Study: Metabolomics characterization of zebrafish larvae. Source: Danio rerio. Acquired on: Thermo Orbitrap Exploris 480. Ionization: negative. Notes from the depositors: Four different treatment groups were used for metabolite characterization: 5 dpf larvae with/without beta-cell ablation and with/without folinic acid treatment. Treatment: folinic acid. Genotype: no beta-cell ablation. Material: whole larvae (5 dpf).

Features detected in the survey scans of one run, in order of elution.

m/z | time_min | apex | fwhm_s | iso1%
178.053 | 6.78 | 1.4e5 | 18 | -
254.100 | 6.78 | 1.0e5 | 5 | -
271.052 | 6.78 | 9.9e4 | 4 | -
404.107 | 6.78 | 7.4e4 | 5 | -
195.075 | 6.78 | 7.2e4 | 5 | -
196.994 | 6.78 | 6.2e4 | 14 | -
255.084 | 6.78 | 6.2e4 | 7 | -
226.075 | 6.80 | 4.0e5 | 5 | -
269.055 | 6.80 | 3.1e5 | 4 | -
198.075 | 6.80 | 2.9e5 | 6 | -
346.066 | 6.80 | 2.8e5 | 10 | 14
212.090 | 6.80 | 2.1e5 | 5 | -
108.029 | 6.80 | 1.8e5 | 23 | -
137.105 | 6.80 | 1.7e5 | 6 | -
283.164 | 6.80 | 1.5e5 | 5 | -
297.090 | 6.80 | 1.4e5 | 7 | -
268.122 | 6.80 | 1.1e5 | 5 | -
149.028 | 6.80 | 8.8e4 | 7 | -
279.075 | 6.80 | 6.7e4 | 4 | -
305.081 | 6.80 | 6.5e4 | 3 | -
188.056 | 6.80 | 6.0e4 | 7 | -
258.083 | 6.80 | 5.9e4 | 7 | -
202.091 | 6.80 | 5.8e4 | 16 | -
152.986 | 6.81 | 3.8e5 | 5 | -
105.038 | 6.81 | 2.6e5 | 7 | -
158.082 | 6.81 | 1.4e5 | 7 | -
224.023 | 6.81 | 8.7e4 | 5 | -
280.086 | 6.81 | 6.2e4 | 5 | -
288.076 | 6.81 | 6.1e4 | 11 | -
112.999 | 6.81 | 5.7e4 | 14 | -
272.099 | 6.81 | 5.4e4 | 5 | -
282.941 | 6.82 | 2.3e5 | 5 | -
181.000 | 6.82 | 6.3e4 | 18 | -
274.061 | 6.82 | 5.7e4 | 7 | -
313.043 | 6.83 | 4.0e5 | 6 | 11
266.946 | 6.83 | 2.5e5 | 8 | 12
183.016 | 6.83 | 1.6e5 | 8 | -
194.013 | 6.83 | 1.5e5 | 6 | -
318.060 | 6.83 | 1.5e5 | 7 | -
166.003 | 6.83 | 1.5e5 | 6 | -
254.090 | 6.83 | 1.3e5 | 5 | -
122.000 | 6.83 | 1.3e5 | 7 | -
187.073 | 6.83 | 9.5e4 | 6 | -
320.098 | 6.83 | 9.2e4 | 6 | -
364.092 | 6.83 | 8.7e4 | 7 | -
423.686 | 6.83 | 7.8e4 | 4 | -
353.056 | 6.83 | 7.7e4 | 6 | -
196.090 | 6.83 | 6.7e4 | 5 | -
281.045 | 6.83 | 6.4e4 | 4 | -
203.067 | 6.83 | 6.2e4 | 7 | -
427.112 | 6.83 | 5.4e4 | 7 | -
94.981 | 6.84 | 5.5e4 | 15 | -
355.016 | 6.84 | 5.4e4 | 4 | -
249.024 | 6.85 | 8.5e4 | 7 | -
168.018 | 6.86 | 5.9e5 | 7 | 6
426.109 | 6.86 | 2.8e5 | 5 | -
381.123 | 6.86 | 1.5e5 | 5 | -
359.048 | 6.86 | 1.2e5 | 10 | -
373.005 | 6.86 | 9.7e4 | 5 | -
333.034 | 6.86 | 9.3e4 | 5 | -
235.009 | 6.86 | 8.7e4 | 5 | -
273.109 | 6.86 | 7.0e4 | 3 | -
217.119 | 6.86 | 6.6e4 | 8 | -
194.997 | 6.86 | 5.7e4 | 6 | -
187.010 | 6.88 | 1.5e5 | 33 | -
334.042 | 6.88 | 1.5e5 | 7 | -
424.122 | 6.88 | 1.2e5 | 3 | -
455.129 | 6.88 | 8.6e4 | 3 | -
450.112 | 6.88 | 7.9e4 | 4 | -
528.755 | 6.88 | 7.2e4 | 7 | -
411.127 | 6.88 | 6.0e4 | 4 | -
230.017 | 6.88 | 5.6e4 | 6 | -
309.033 | 6.88 | 5.4e4 | 3 | -
88.004 | 6.89 | 4.1e5 | 30 | -
105.019 | 6.89 | 1.4e5 | 32 | -
179.030 | 6.89 | 1.0e5 | 6 | -
124.015 | 6.89 | 8.4e4 | 6 | -
521.747 | 6.89 | 7.9e4 | 7 | -
286.097 | 6.90 | 9.8e4 | 4 | -
131.046 | 6.90 | 5.8e4 | 5 | -
117.019 | 6.91 | 4.7e5 | 3 | -
369.069 | 6.91 | 2.1e5 | 11 | 19
220.958 | 6.91 | 9.1e4 | 5 | -
311.043 | 6.91 | 8.1e4 | 3 | -
295.049 | 6.91 | 8.0e4 | 3 | -
123.037 | 6.92 | 1.3e5 | 5 | -
289.061 | 6.92 | 1.2e5 | 5 | -
473.262 | 6.92 | 1.1e5 | 4 | -
313.060 | 6.92 | 9.0e4 | 5 | -
459.246 | 6.92 | 6.4e4 | 3 | -
76.040 | 6.93 | 6.1e5 | 5 | -
333.117 | 6.93 | 3.5e5 | 6 | -
210.089 | 6.93 | 2.4e5 | 6 | -
317.073 | 6.93 | 2.0e5 | 24 | -
119.026 | 6.93 | 1.8e5 | 5 | -
103.022 | 6.93 | 1.6e5 | 5 | -
83.025 | 6.93 | 1.0e5 | 82 | -
522.248 | 6.93 | 5.5e4 | 8 | -
295.998 | 6.94 | 4.5e5 | 5 | -
386.083 | 6.94 | 2.1e5 | 4 | -
